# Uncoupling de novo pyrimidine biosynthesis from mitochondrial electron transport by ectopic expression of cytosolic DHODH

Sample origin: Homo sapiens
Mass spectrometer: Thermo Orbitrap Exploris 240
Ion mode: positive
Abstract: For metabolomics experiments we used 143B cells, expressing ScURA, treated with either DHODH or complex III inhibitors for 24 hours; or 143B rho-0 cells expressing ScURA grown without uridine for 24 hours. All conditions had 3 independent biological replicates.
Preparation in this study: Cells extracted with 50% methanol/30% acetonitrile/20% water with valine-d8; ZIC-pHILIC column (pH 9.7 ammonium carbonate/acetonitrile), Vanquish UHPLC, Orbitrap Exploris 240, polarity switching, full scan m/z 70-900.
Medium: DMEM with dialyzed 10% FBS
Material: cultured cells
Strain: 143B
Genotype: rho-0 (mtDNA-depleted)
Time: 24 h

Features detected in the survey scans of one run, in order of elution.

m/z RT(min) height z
453.188 1.65 1.1e5 -
315.301 1.65 7.6e4 -
156.081 1.66 2.6e5 -
184.097 1.66 1.8e5 -
236.073 1.66 1.3e5 -
160.076 1.66 1.2e5 -
138.091 1.66 1.2e5 -
176.971 1.66 1.2e5 -
220.125 1.66 1.2e5 -
160.112 1.66 9.2e4 -
258.074 1.66 8.0e4 -
790.538 1.66 7.1e4 -
266.013 1.66 6.4e4 -
139.018 1.66 6.2e4 -
200.164 1.66 6.1e4 -
298.097 1.68 6.4e5 1
232.154 1.68 2.7e5 -
301.293 1.68 2.7e5 -
227.175 1.68 1.2e5 -
274.176 1.68 9.6e4 -
90.055 1.68 9.2e4 -
284.197 1.68 6.4e4 -
437.346 1.68 6.3e4 -
264.082 1.70 9.2e4 -
215.094 1.70 6.8e4 -
494.324 1.70 6.1e4 -
210.112 1.70 5.3e4 -
371.316 1.71 8.7e4 -
256.059 1.71 8.3e4 -
166.086 1.71 7.4e4 -
241.180 1.71 6.4e4 -
610.184 1.71 6.2e4 -
232.112 1.71 5.8e4 -
215.103 1.71 5.1e4 -
139.050 1.73 1.9e5 -
423.183 1.73 1.0e5 -
279.093 1.73 5.8e4 -
445.165 1.74 2.5e5 -
404.224 1.74 8.1e4 -
120.066 1.74 8.0e4 -
436.342 1.76 1.8e5 -
100.039 1.76 1.1e5 -
232.040 1.76 8.0e4 -
220.935 1.76 6.6e4 -
166.975 1.76 6.5e4 -
142.948 1.76 6.0e4 -
315.159 1.77 1.4e5 -
312.165 1.77 7.2e4 -
212.033 1.79 9.3e4 -
193.095 1.79 8.5e4 -
203.103 1.79 7.9e4 -
252.144 1.79 5.1e4 -
250.051 1.80 5.1e5 -
178.107 1.80 1.1e5 -
144.982 1.82 1.1e5 -
212.102 1.84 8.9e4 -
269.248 1.84 5.4e4 -
128.954 1.85 1.4e5 -
62.982 1.85 6.9e4 -
296.052 1.87 7.5e4 -
130.159 1.87 7.3e4 -
146.980 1.87 5.8e4 -
790.538 1.87 5.3e4 -
102.128 1.87 4.9e4 -
327.382 1.90 2.6e5 -
110.060 1.90 1.1e5 -
725.557 1.93 1.0e5 1
360.363 1.94 1.5e5 -
167.093 1.96 2.8e5 -
85.076 1.98 5.9e5 -
74.060 1.98 5.3e5 -
103.087 1.98 2.8e5 -
101.071 1.98 1.3e5 -
140.082 1.98 1.0e5 -
232.154 1.98 9.4e4 -
242.100 1.99 3.2e5 -
305.124 1.99 2.5e5 -
198.149 2.08 5.1e4 -
338.342 2.10 5.2e4 -
136.112 2.12 6.3e4 -
327.008 2.21 2.0e5 -
85.076 2.38 1.0e5 -
383.218 2.41 7.9e4 -
664.457 2.41 5.3e4 -
331.202 2.43 7.8e4 -
770.567 2.43 5.0e4 -
279.093 2.44 5.1e4 -
193.143 2.46 8.2e4 -
716.523 2.46 6.8e4 -
179.064 2.46 5.1e4 -
244.191 2.48 1.6e5 -
220.133 2.48 8.5e4 -
705.590 2.48 7.2e4 -
302.305 2.49 4.8e5 -
225.196 2.49 2.1e5 -
170.096 2.49 1.5e5 -
251.185 2.49 1.5e5 -
84.510 2.49 1.2e5 -
388.254 2.49 1.2e5 -
332.186 2.49 1.1e5 -
689.559 2.49 9.2e4 1
101.071 2.49 8.1e4 -
242.284 2.49 7.9e4 -
482.324 2.49 6.1e4 -
207.159 2.49 5.1e4 -
214.253 2.51 7.1e5 1
318.300 2.51 4.8e5 1
208.170 2.51 3.2e5 -
272.258 2.51 2.9e5 -
313.176 2.51 2.4e5 -
400.244 2.51 1.6e5 -
482.360 2.51 1.6e5 -
813.685 2.51 1.3e5 -
497.343 2.51 1.3e5 -
288.253 2.51 1.1e5 -
290.269 2.51 9.7e4 -
432.280 2.51 8.5e4 -
336.181 2.51 7.7e4 -
136.022 2.51 7.4e4 -
365.207 2.51 7.1e4 -
440.358 2.51 6.0e4 -
753.563 2.51 5.9e4 -
223.180 2.51 5.3e4 -
307.115 2.52 8.8e5 1
202.180 2.52 4.4e5 -
129.055 2.52 3.7e5 -
244.263 2.52 3.3e5 -
121.065 2.52 3.2e5 -
147.065 2.52 3.2e5 -
298.347 2.52 3.1e5 -
362.254 2.52 3.0e5 -
388.394 2.52 2.6e5 -
262.144 2.52 2.6e5 -
230.175 2.52 2.4e5 -
399.213 2.52 2.1e5 -
267.123 2.52 2.0e5 -
402.249 2.52 2.0e5 -
186.222 2.52 1.9e5 -
127.087 2.52 1.5e5 -
272.295 2.52 1.5e5 -
193.134 2.52 1.4e5 -
86.096 2.52 1.4e5 -
227.175 2.52 1.4e5 -
156.138 2.52 1.4e5 -
293.243 2.52 1.3e5 -
323.089 2.52 1.2e5 -
411.358 2.52 1.2e5 -
240.171 2.52 1.1e5 -
314.269 2.52 1.0e5 -
256.166 2.52 1.0e5 -
343.296 2.52 9.8e4 -
195.113 2.52 6.9e4 -
536.166 2.52 6.4e4 -
70.065 2.52 5.1e4 -
209.102 2.54 9.8e5 -
198.149 2.54 9.0e5 -
184.133 2.54 8.3e5 -
253.128 2.54 8.1e5 -
148.043 2.54 8.1e5 -
122.096 2.54 7.7e5 -
218.139 2.54 7.1e5 -
147.076 2.54 6.9e5 -
188.092 2.54 6.3e5 -
116.107 2.54 5.8e5 -
314.181 2.54 5.2e5 -
237.123 2.54 5.2e5 -
223.118 2.54 5.0e5 -
270.155 2.54 5.0e5 -
388.197 2.54 4.1e5 -
274.140 2.54 4.1e5 -
198.112 2.54 4.0e5 -
202.144 2.54 4.0e5 -
96.044 2.54 4.0e5 -
226.144 2.54 3.8e5 -
277.118 2.54 3.7e5 -
216.159 2.54 3.6e5 -
132.102 2.54 3.6e5 -
214.107 2.54 3.4e5 -
286.176 2.54 3.3e5 -
295.165 2.54 3.3e5 -
228.123 2.54 3.3e5 -
187.144 2.54 3.2e5 -
334.295 2.54 3.2e5 1
223.108 2.54 3.2e5 -
430.389 2.54 3.2e5 -
311.185 2.54 3.1e5 -
217.155 2.54 3.0e5 -
161.092 2.54 3.0e5 -
197.103 2.54 2.9e5 -
235.119 2.54 2.9e5 -
166.086 2.54 2.8e5 -
414.333 2.54 2.7e5 -
357.213 2.54 2.6e5 -
274.274 2.54 2.5e5 -
247.111 2.54 2.3e5 -
225.123 2.54 2.3e5 -
140.071 2.54 2.1e5 -
216.123 2.54 2.1e5 -
200.128 2.54 2.1e5 -
316.285 2.54 2.0e5 -
154.086 2.54 2.0e5 -
400.379 2.54 2.0e5 -
212.128 2.54 2.0e5 -
392.218 2.54 2.0e5 -
182.117 2.54 1.9e5 -
343.198 2.54 1.9e5 -
180.102 2.54 1.9e5 -
428.374 2.54 1.9e5 -
369.213 2.54 1.8e5 -
91.054 2.54 1.8e5 -
231.170 2.54 1.7e5 -
152.107 2.54 1.7e5 -
130.086 2.54 1.7e5 -
89.071 2.54 1.7e5 -
209.154 2.54 1.7e5 -
194.081 2.54 1.7e5 -
232.118 2.54 1.6e5 -
253.118 2.54 1.6e5 -
633.419 2.54 1.6e5 -
83.060 2.54 1.5e5 -
246.134 2.54 1.5e5 -
187.108 2.54 1.5e5 -
260.149 2.54 1.4e5 -
186.112 2.54 1.4e5 -
372.347 2.54 1.4e5 -
342.202 2.54 1.4e5 -
246.170 2.54 1.3e5 -
126.091 2.54 1.3e5 -
230.139 2.54 1.3e5 -
227.128 2.54 1.2e5 -
148.097 2.54 1.2e5 -
172.133 2.54 1.2e5 -
330.191 2.54 1.2e5 -
98.071 2.54 1.1e5 -
183.101 2.54 1.1e5 -
257.150 2.54 1.1e5 -
224.128 2.54 1.1e5 -
116.071 2.54 1.1e5 -
279.134 2.54 1.0e5 -
134.081 2.54 9.7e4 -
340.357 2.54 9.3e4 -
120.066 2.54 9.3e4 -
226.926 2.54 9.3e4 -
222.112 2.54 8.9e4 -
238.107 2.54 8.8e4 -
342.373 2.54 8.7e4 -
304.286 2.54 8.4e4 -
601.335 2.54 7.9e4 -
270.315 2.54 7.7e4 -
169.133 2.54 6.8e4 -
213.094 2.54 6.4e4 -
111.055 2.54 6.3e4 -
225.168 2.54 5.7e4 -
121.040 2.55 1.0e6 -
146.027 2.55 9.0e5 -
190.107 2.55 7.6e5 -
260.160 2.55 7.5e5 -
456.126 2.55 6.4e5 -
263.096 2.55 5.1e5 -
172.097 2.55 3.4e5 -
402.358 2.55 3.3e5 -
271.075 2.55 3.3e5 -
150.055 2.55 3.1e5 -
294.145 2.55 2.6e5 -
269.161 2.55 2.0e5 -
142.086 2.55 2.0e5 -
879.683 2.55 2.0e5 -
176.038 2.55 1.9e5 -
280.129 2.55 1.7e5 -
509.185 2.55 1.4e5 -
217.107 2.55 1.1e5 -
315.301 2.55 1.0e5 -
252.109 2.55 8.7e4 -
200.092 2.55 8.6e4 -
114.055 2.55 6.2e4 -
156.102 2.57 5.7e5 1
174.112 2.57 5.0e5 1
203.103 2.57 2.0e5 -
225.085 2.57 1.0e5 -
242.100 2.58 8.5e5 -
196.095 2.58 1.2e5 -
160.097 2.60 1.4e5 -
304.291 2.60 1.1e5 -
754.536 2.60 8.3e4 -
128.107 2.60 6.0e4 -
369.352 2.62 7.4e4 -
284.331 2.62 6.3e4 -
212.090 2.62 5.3e4 -
156.981 2.63 1.8e5 -
157.988 2.63 7.0e4 -
89.107 2.63 7.0e4 -
220.108 2.66 1.9e5 -
304.288 2.66 1.3e5 -
194.085 2.69 9.7e5 -
305.299 2.69 1.1e5 -
76.075 2.69 6.3e4 -
149.023 2.69 4.9e4 -
254.102 2.71 6.6e4 -
306.307 2.72 4.4e5 -
213.095 2.72 6.6e4 -
175.108 2.74 5.9e4 -
610.184 2.74 5.3e4 -
220.103 2.76 8.9e4 -
339.621 2.76 6.4e4 -
171.149 2.77 6.3e5 -
150.112 2.77 2.6e5 -
435.177 2.77 7.3e4 -
242.094 2.77 5.5e4 -
221.115 2.79 3.4e5 -
323.182 2.79 1.1e5 -
98.024 2.79 1.0e5 -
76.075 2.79 6.6e4 -
377.146 2.79 4.9e4 -
483.193 2.80 2.7e5 1
505.175 2.80 1.1e5 1
280.056 2.80 7.1e4 -
269.248 2.80 6.2e4 -
258.074 2.82 4.6e5 1
264.082 2.82 3.9e5 -
217.107 2.82 1.0e5 -
304.074 2.82 8.2e4 -
210.197 2.82 5.3e4 -
681.484 2.82 5.1e4 -
324.092 2.82 5.0e4 -
184.097 2.83 7.1e5 1
453.188 2.83 4.9e5 1
90.055 2.83 1.9e5 -
304.311 2.83 1.1e5 -
480.232 2.83 8.4e4 -
246.114 2.83 6.6e4 -
243.097 2.83 6.1e4 -
195.138 2.83 5.3e4 -
134.027 2.83 4.9e4 -
171.149 2.85 5.7e5 -
144.982 2.85 1.1e5 -
279.159 2.85 7.6e4 -
685.204 2.85 5.7e4 -
91.055 2.85 5.2e4 -
475.170 2.86 1.5e5 -
176.038 2.88 9.1e4 -
327.106 2.89 5.4e4 -
306.122 2.91 1.3e5 -
318.279 2.91 6.2e4 -
180.102 2.93 8.0e4 -
132.066 2.93 7.1e4 -
179.118 2.93 5.2e4 -
304.289 2.94 9.4e4 -
182.056 2.96 8.6e4 -
242.284 2.96 5.8e4 -
162.076 2.97 5.9e4 -
128.954 2.99 9.2e4 -
304.290 3.00 7.2e4 -
205.118 3.00 6.5e4 -
255.145 3.00 4.9e4 -
268.104 3.05 3.9e5 1
236.051 3.05 6.1e4 -
212.033 3.07 6.5e4 -
353.117 3.10 7.9e5 1
194.085 3.11 8.8e5 -
375.099 3.11 1.9e5 1
246.145 3.11 8.5e4 -
290.135 3.11 6.7e4 -
174.076 3.13 9.7e4 -
156.065 3.14 1.2e5 -
314.092 3.14 8.1e4 -
397.081 3.14 6.1e4 -
166.975 3.19 4.9e4 -
269.124 3.24 6.9e4 -
136.062 3.25 2.4e5 -
96.044 3.25 9.5e4 -
370.155 3.25 5.7e4 -
320.295 3.27 6.4e4 -
210.134 3.30 3.5e5 1
194.085 3.32 9.1e5 -
230.248 3.32 2.2e5 -
242.158 3.33 5.6e4 -
120.081 3.35 8.6e5 -
115.087 3.35 1.5e5 -
146.118 3.36 9.2e4 -
192.069 3.38 7.1e4 -
98.071 3.39 2.3e5 -
85.076 3.39 2.2e5 -
103.087 3.39 1.4e5 -
114.066 3.39 1.1e5 -
189.073 3.43 5.0e5 -
195.123 3.43 4.6e5 -
315.159 3.43 6.6e4 -
250.043 3.43 5.0e4 -
294.155 3.44 1.1e5 -
216.066 3.47 1.9e5 -
397.111 3.47 8.1e4 -
277.126 3.47 5.8e4 -
193.095 3.49 1.4e5 -
250.051 3.50 6.5e5 1
166.081 3.50 5.5e5 -
445.165 3.50 2.6e5 -
130.050 3.50 1.7e5 -
166.080 3.50 1.5e5 -
260.124 3.50 1.2e5 -
365.106 3.50 6.4e4 -
